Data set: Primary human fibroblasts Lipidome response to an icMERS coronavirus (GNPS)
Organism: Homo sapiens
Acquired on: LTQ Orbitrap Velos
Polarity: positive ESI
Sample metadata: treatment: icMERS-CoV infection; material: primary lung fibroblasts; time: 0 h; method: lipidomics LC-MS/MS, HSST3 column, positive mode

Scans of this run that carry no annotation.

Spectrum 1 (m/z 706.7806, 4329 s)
184.149	53
356.414	285
580.587	95
670.702	43
688.730	428
689.788	999

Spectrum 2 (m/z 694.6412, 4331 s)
90.968	223
106.901	239
114.855	271
135.962	212
181.913	258
282.319	483
320.685	226
325.212	258
327.227	391
356.389	999
357.392	585
405.135	232
492.989	242
566.627	279
630.693	937
636.697	433
638.109	277

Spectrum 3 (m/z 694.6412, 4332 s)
327.225	106
369.347	380
370.372	999
371.379	716
630.960	105
636.520	52
676.068	66
676.799	283
677.759	670
678.551	41

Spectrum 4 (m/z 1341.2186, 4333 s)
541.616	86
692.674	82
696.791	80
715.661	106
734.836	636
735.892	106
736.811	261
737.800	213
738.822	168
739.823	304
752.882	116
759.849	77
763.109	81
765.071	165
765.969	187
778.913	129
779.805	150
785.330	76
789.226	81
791.016	174
956.055	105
1015.901	89
1107.518	77
1110.008	85
1168.331	155
1184.498	114
1201.285	118
1254.482	127
1256.298	83
1279.155	99
1282.323	155
1284.962	148
1297.494	163
1323.657	212
1324.469	999
1325.604	133

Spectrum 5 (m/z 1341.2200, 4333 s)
664.761	115
689.717	121
706.732	286
714.668	125
722.899	157
730.706	114
734.624	620
736.735	304
737.896	241
738.876	217
752.889	131
762.781	131
763.935	161
764.818	880
765.810	183
766.714	131
780.795	148
983.307	317
1031.074	160
1037.141	138
1068.002	126
1071.102	112
1078.729	132
1089.083	332
1099.059	120
1223.051	158
1238.710	118
1279.066	140
1280.522	176
1281.488	470
1283.507	137
1284.569	136
1295.082	169
1305.625	266
1322.467	148
1323.452	999

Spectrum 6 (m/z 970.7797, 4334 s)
259.250	53
647.659	194
648.683	270
649.651	999
952.179	75
953.138	90
954.054	94

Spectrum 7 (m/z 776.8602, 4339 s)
392.422	43
758.878	295
759.938	999

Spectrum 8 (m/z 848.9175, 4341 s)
549.670	132
551.637	58
575.596	178
577.607	177
603.775	49
795.990	106
814.039	320
816.903	51
830.924	466
831.973	999

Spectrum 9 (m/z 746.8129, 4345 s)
184.077	176
284.300	45
369.342	64
371.460	95
379.365	47
547.421	110
605.645	570
686.805	99
688.333	56
688.966	42
702.827	51
704.873	43
710.920	96
711.868	137
714.963	48
717.831	43
728.858	853
729.884	999

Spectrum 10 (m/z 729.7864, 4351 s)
165.146	54
253.197	50
295.366	69
351.397	80
460.657	140
463.561	67
477.676	80
505.724	62
519.728	70
533.726	65
547.711	70
561.764	73
575.811	83
589.734	51
603.782	55
645.863	75
659.944	88
669.781	62
671.819	56
673.917	77
702.995	341
711.076	125
711.878	999
712.743	166
713.867	69

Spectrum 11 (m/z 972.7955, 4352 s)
259.227	71
617.657	150
645.702	178
647.614	73
648.680	63
649.637	409
650.637	568
651.620	999
673.701	136
687.734	249
701.755	57
954.107	68
955.086	104
956.040	195

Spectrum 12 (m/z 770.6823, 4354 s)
369.408	999
502.721	55
629.665	111
637.792	186
638.834	551
639.841	574
751.922	83
752.916	208
753.814	387

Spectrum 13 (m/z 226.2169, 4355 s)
123.121	82
141.087	369
150.113	236
155.178	41
166.135	388
167.172	999
180.203	42
184.149	60
194.228	43
208.267	374
209.209	186

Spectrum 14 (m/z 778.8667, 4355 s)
97.101	982
106.908	448
111.117	999
143.016	358
172.117	374
244.089	352
264.237	316
347.973	319
356.387	586
371.368	491
387.287	453
427.946	375
442.749	346
539.715	339
576.561	404
721.198	357

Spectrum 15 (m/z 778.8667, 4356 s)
743.799	121
760.905	270
761.904	999

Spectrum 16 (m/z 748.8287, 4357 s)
184.119	102
300.365	176
381.353	762
385.387	48
689.032	77
690.809	64
713.888	48
730.904	686
731.906	999

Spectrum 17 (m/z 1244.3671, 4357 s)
296.331	123
324.362	103
352.394	214
590.659	83
608.670	985
618.691	81
636.701	999

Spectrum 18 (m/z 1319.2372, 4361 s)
421.510	169
525.569	93
596.971	105
615.531	99
694.819	128
695.681	161
708.804	129
709.842	493
736.746	410
737.779	297
780.921	107
825.632	125
933.966	130
954.189	127
991.933	141
1018.104	97
1036.316	178
1104.029	185
1136.510	165
1139.956	137
1166.687	109
1171.452	140
1179.933	97
1192.470	106
1218.989	135
1258.738	155
1260.336	568
1262.448	130
1284.450	309
1288.520	151
1289.654	101
1293.469	94
1301.851	629
1302.646	999
1303.551	404
1308.209	172

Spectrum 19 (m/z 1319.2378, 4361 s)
608.526	83
653.911	123
667.851	76
680.720	209
682.527	113
684.791	71
692.849	189
694.874	142
708.844	261
710.027	68
713.949	80
730.819	80
736.874	829
737.872	96
772.884	107
830.874	64
894.738	61
1011.203	122
1046.169	254
1050.934	111
1078.069	80
1149.357	53
1178.611	67
1187.227	49
1193.404	155
1231.910	137
1255.311	55
1257.243	237
1259.559	246
1263.175	68
1267.469	91
1273.784	104
1283.495	218
1300.877	322
1301.596	999
1302.328	51

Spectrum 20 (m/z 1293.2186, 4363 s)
654.688	114
664.769	106
666.801	194
680.750	94
681.762	199
682.736	130
708.753	85
709.800	263
710.600	120
789.552	148
806.917	88
1040.118	76
1042.039	449
1069.414	63
1079.328	101
1081.886	175
1083.962	131
1098.076	68
1139.977	122
1161.408	98
1168.010	72
1179.286	65
1193.445	62
1205.514	98
1229.438	112
1231.628	97
1233.409	634
1234.425	78
1235.422	105
1244.871	81
1256.167	66
1257.635	139
1274.784	268
1275.453	999
1276.204	129
1276.992	67

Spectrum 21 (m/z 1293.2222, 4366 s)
586.812	74
708.855	90
711.363	96
734.701	100
736.732	105
760.644	78
764.473	74
817.573	87
881.189	103
915.220	91
943.150	76
944.220	98
1027.736	126
1040.951	197
1042.136	200
1043.046	606
1043.903	220
1058.881	110
1082.928	151
1084.166	121
1085.002	172
1100.322	77
1137.445	110
1192.609	76
1200.501	107
1207.507	76
1211.263	96
1233.778	118
1235.431	325
1237.302	91
1259.542	167
1260.790	167
1261.584	125
1276.422	130
1277.544	999
1278.387	171

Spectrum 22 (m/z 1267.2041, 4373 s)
638.702	214
640.152	69
678.127	58
680.805	109
684.796	61
734.974	80
785.109	62
787.508	130
879.089	67
892.154	58
1012.015	91
1015.930	48
1035.451	52
1044.117	57
1051.717	50
1053.252	56
1054.974	48
1065.221	49
1142.256	70
1179.327	251
1192.432	56
1193.493	127
1205.268	119
1206.412	57
1207.317	275
1209.458	63
1221.009	133
1222.583	52
1224.671	75
1225.725	57
1231.263	116
1232.463	61
1235.392	60
1248.692	137
1249.370	999
1250.440	310

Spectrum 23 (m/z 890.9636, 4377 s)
591.643	72
830.978	44
838.158	106
856.044	411
873.034	325
874.062	999

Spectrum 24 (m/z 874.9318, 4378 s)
538.704	42
575.730	110
601.686	99
801.020	61
822.150	106
838.966	48
840.050	999
857.064	339
858.047	527

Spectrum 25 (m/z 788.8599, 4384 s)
184.073	999
788.860	297

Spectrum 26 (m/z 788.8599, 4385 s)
184.023	484
603.630	55
647.664	46
728.866	51
729.959	49
730.778	70
752.864	78
754.035	191
760.096	48
761.024	48
770.815	751
771.919	999

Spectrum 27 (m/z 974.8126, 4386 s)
563.602	48
577.619	84
589.678	40
591.666	42
603.661	60
619.646	185
647.685	119
649.665	218
650.627	234
651.623	999
652.642	580
653.630	746
673.705	112
675.753	347
677.730	63
687.814	75
689.811	101
701.798	124
703.757	179
715.861	82
957.181	106
958.038	139

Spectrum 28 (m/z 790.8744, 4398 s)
183.910	53
534.718	170
535.737	43
591.499	43
605.625	260
730.712	66
772.323	85
773.017	607
773.986	999

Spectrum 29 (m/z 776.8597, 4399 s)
272.289	61
300.324	220
392.420	59
409.458	113
758.952	339
759.932	999

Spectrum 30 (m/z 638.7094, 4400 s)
619.927	233
620.912	45
638.714	999

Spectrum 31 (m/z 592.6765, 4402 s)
592.101	139
592.857	999

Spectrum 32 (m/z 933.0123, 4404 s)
577.570	150
603.685	42
605.786	154
631.744	71
633.757	153
659.833	101
687.905	117
857.259	90
858.220	49
873.141	53
875.099	47
880.151	183
896.964	54
898.132	670
899.160	41
915.082	476
916.092	999

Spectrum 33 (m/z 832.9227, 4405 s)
355.125	142
356.165	46
576.806	76
772.912	58
798.109	52
815.008	446
816.019	999

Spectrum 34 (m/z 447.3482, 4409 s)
85.069	127
99.097	116
141.068	608
288.343	108
289.152	999
307.190	316
431.123	49

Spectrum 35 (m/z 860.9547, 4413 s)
97.101	79
184.073	104
200.810	29
300.325	49
507.507	26
576.979	28
602.232	35
650.714	39
842.950	48
860.957	999

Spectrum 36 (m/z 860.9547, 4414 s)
801.000	44
843.137	386
844.059	999

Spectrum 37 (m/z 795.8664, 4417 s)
132.138	152
352.394	138
646.722	67
664.733	999
795.855	45

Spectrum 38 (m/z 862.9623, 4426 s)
844.252	128
845.248	422
846.045	999

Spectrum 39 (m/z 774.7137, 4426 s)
109.101	52
184.073	999

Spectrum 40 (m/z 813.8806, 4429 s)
184.064	166
309.341	46
393.449	48
407.495	86
421.447	48
435.514	73
463.565	63
477.543	72
491.652	61
505.694	67
517.699	49
519.703	45
533.658	44
544.695	48
545.670	89
547.800	79
561.784	94
575.762	70
589.774	55
603.753	82
617.709	61
631.835	89
645.830	82
659.898	58
673.862	93
687.901	72
701.908	63
715.899	51
729.863	77
743.920	113
755.783	57
758.007	89
778.045	66
787.021	276
795.926	999
796.935	77
